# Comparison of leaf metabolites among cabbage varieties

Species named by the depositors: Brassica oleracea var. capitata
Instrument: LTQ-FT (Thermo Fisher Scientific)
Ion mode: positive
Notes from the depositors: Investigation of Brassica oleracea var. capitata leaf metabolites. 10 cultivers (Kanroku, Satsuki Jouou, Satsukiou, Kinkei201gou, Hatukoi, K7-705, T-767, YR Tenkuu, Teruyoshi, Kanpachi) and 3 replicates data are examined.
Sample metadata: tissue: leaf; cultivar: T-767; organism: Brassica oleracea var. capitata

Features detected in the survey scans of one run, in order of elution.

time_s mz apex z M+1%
3366 818.867 1.3e4 2 52
3366 736.884 1.2e4 - -
3366 608.266 1.1e4 - -
3366 378.025 1.1e4 - -
3366 1125.606 1.0e4 - -
3366 223.648 9.6e3 - -
3366 1118.649 7.6e3 - -
3366 1087.682 6.8e3 - -
3367 579.271 2.5e4 - -
3367 1080.220 2.3e4 3 115
3367 497.747 2.1e4 - -
3367 821.408 2.0e4 - -
3367 1495.697 1.6e4 - -
3367 812.378 1.2e4 - -
3367 223.653 1.1e4 - -
3369 570.325 2.9e4 2 67
3369 609.314 2.7e4 - -
3369 269.948 2.5e4 - -
3369 1101.769 1.9e4 - -
3369 1120.732 1.8e4 - -
3369 808.408 1.4e4 - -
3369 843.455 1.2e4 - -
3370 612.290 3.0e4 - -
3370 552.356 1.6e4 - -
3370 236.179 1.0e4 - -
3370 380.037 6.5e3 - -
3372 379.039 2.2e4 - -
3372 540.622 2.0e4 - -
3372 835.412 1.8e4 - -
3372 312.001 1.3e4 - -
3373 307.989 3.7e4 - -
3373 1116.058 2.6e4 - -
3373 313.992 2.5e4 - -
3373 626.280 2.3e4 - -
3373 1361.215 1.6e4 - -
3373 608.274 1.1e4 - -
3373 235.185 9.5e3 - -
3373 810.994 6.8e3 - -
3373 611.309 6.5e3 - -
3374 1123.534 7.6e3 1 93
3374 610.725 4.7e3 - -
3376 819.417 3.4e4 - -
3376 377.041 3.2e4 - -
3376 811.877 2.5e4 - -
3376 818.897 2.1e4 - -
3376 1081.556 1.6e4 - -
3376 308.009 1.4e4 - -
3376 1102.773 1.2e4 - -
3376 610.318 1.1e4 - -
3376 834.364 8.8e3 - -
3377 309.986 2.5e4 - -
3377 1495.696 1.8e4 - -
3377 611.300 1.2e4 - -
3377 223.650 1.2e4 - -
3377 810.284 1.1e4 - -
3377 1217.466 8.3e3 - -
3377 1125.729 7.4e3 - -
3379 1102.633 3.3e4 - -
3379 818.370 1.4e4 - -
3379 223.646 1.2e4 - -
3379 610.328 8.6e3 - -
3380 818.396 3.1e4 - -
3380 609.231 1.9e4 - -
3380 1103.745 1.2e4 - -
3380 265.956 9.0e3 - -
3385 312.005 2.5e3 - -
3387 819.372 7.4e3 - -
3387 1114.978 4.8e3 - -
3394 610.349 1.6e3 - -
3396 312.998 1.2e4 - -
3396 269.947 6.9e3 - -
3396 1279.557 4.0e3 - -
3404 829.391 4.6e3 - -
3404 834.392 2.4e3 - -
3404 811.478 2.1e3 - -
3406 309.007 4.4e3 - -
3406 1217.608 3.1e3 1 87
3406 834.367 1.5e3 - -
3408 311.001 4.1e4 - -
3408 377.041 9.1e3 - -
3408 309.010 2.6e3 - -
3408 611.309 2.5e3 - -
3410 540.932 1.8e3 - -
3411 810.340 1.5e4 - -
3411 235.187 2.7e3 - -
